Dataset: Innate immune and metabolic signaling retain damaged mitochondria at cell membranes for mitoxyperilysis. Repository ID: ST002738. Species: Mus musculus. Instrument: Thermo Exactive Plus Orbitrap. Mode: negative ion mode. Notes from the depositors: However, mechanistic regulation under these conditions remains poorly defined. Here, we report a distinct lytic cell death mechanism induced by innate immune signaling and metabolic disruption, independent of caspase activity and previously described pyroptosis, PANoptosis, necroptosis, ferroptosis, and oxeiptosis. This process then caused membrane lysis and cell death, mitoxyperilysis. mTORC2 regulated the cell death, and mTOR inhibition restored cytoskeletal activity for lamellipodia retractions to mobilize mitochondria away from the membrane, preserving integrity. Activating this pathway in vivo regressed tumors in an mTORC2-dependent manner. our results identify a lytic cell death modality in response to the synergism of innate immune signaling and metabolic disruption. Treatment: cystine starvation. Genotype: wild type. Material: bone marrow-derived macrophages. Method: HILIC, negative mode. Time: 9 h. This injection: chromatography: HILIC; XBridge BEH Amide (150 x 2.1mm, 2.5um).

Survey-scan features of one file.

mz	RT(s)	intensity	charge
161.9136	347	2.2e5	-
200.0175	347	1.0e5	-
231.9432	347	3.9e4	-
201.9059	347	3.7e4	-
71.0498	349	7.8e4	-
178.8152	349	6.4e4	-
248.9729	349	6.0e4	-
116.9343	352	3.4e5	-
176.8172	352	4.3e4	-
160.8429	354	3.2e5	-
162.8409	354	1.3e5	-
313.9758	354	1.1e5	1
180.8420	354	1.1e5	-
224.7625	354	5.0e4	-
169.8495	357	5.7e5	-
167.8515	357	3.4e5	-
163.8964	357	2.6e5	-
165.8943	357	2.5e5	-
315.9738	357	2.3e5	1
158.8449	357	1.5e5	-
171.8476	357	1.3e5	-
182.8248	357	1.1e5	-
178.8440	357	1.1e5	-
222.7645	357	6.6e4	-
184.8227	357	6.5e4	-
180.8268	357	5.2e4	-
248.7675	357	4.2e4	-
114.9363	359	7.0e5	1
62.9848	362	1.3e5	-
126.9049	364	4.5e4	-
167.0382	372	9.7e4	1
141.9237	374	1.6e5	-
136.9913	374	8.0e4	-
116.0433	377	8.5e4	-
99.9257	377	3.5e4	-
132.8678	379	5.8e4	-
152.9863	392	3.2e5	-
62.9920	394	4.3e4	-
61.9825	399	6.8e4	-
61.9931	399	5.2e4	-
